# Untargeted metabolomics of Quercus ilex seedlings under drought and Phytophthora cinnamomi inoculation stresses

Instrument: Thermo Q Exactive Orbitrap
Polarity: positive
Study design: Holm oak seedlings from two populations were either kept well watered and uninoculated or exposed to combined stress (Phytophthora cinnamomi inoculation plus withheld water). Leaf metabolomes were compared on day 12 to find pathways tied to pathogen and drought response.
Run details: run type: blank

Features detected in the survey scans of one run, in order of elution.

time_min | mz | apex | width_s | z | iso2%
11.07 | 457.1843 | 3.6e5 | 2 | - | -
11.07 | 369.2844 | 3.0e5 | 1 | - | -
11.07 | 536.6121 | 1.8e6 | 2 | 1 | -
11.07 | 367.2150 | 1.8e6 | 2 | 1 | -
11.07 | 365.2446 | 7.5e5 | 2 | - | -
11.07 | 389.1967 | 6.6e5 | 2 | - | -
11.07 | 327.2275 | 4.8e5 | 2 | - | -
11.07 | 598.6277 | 4.6e5 | 2 | - | -
11.07 | 337.2590 | 4.4e5 | 1 | - | -
11.07 | 124.9373 | 2.5e5 | 3 | - | -
11.08 | 422.3257 | 4.5e5 | 2 | - | -
11.08 | 426.3934 | 3.3e5 | 1 | - | -
11.08 | 172.0940 | 2.7e5 | 3 | - | -
11.08 | 165.0883 | 2.3e5 | 4 | - | -
11.08 | 186.9116 | 2.0e5 | 3 | - | -
11.08 | 803.5423 | 1.8e6 | 2 | 1 | -
11.08 | 481.2527 | 1.1e6 | 2 | - | -
11.08 | 332.2919 | 9.1e5 | 2 | - | -
11.08 | 475.2360 | 8.9e5 | 2 | - | -
11.08 | 691.4170 | 8.6e5 | 2 | - | -
11.08 | 436.3415 | 7.6e5 | 2 | - | -
11.08 | 464.3726 | 6.0e5 | 2 | - | -
11.08 | 201.0997 | 4.6e5 | 12 | - | -
11.08 | 310.3102 | 3.6e5 | 1 | - | -
11.08 | 591.3858 | 3.0e5 | 1 | - | -
11.08 | 139.0632 | 2.2e5 | 6 | - | -
11.08 | 447.2168 | 2.1e5 | 5 | - | -
11.09 | 727.5477 | 4.0e5 | 2 | - | -
11.09 | 363.2866 | 3.8e5 | 1 | - | -
11.09 | 180.9998 | 2.4e5 | 13 | - | -
11.09 | 346.9569 | 2.4e5 | 2 | - | -
11.09 | 98.9611 | 2.3e5 | 2 | - | -
11.09 | 361.2342 | 2.3e5 | 3 | - | -
11.09 | 783.5736 | 5.2e5 | 1 | - | -
11.09 | 219.1739 | 3.2e5 | 36 | - | -
11.09 | 104.0097 | 2.3e5 | 7 | - | -
11.09 | 473.3440 | 2.3e5 | 2 | - | -
11.09 | 124.0755 | 2.1e5 | 3 | - | -
11.10 | 133.0392 | 3.8e5 | 15 | - | -
11.10 | 101.0595 | 3.2e5 | 9 | - | -
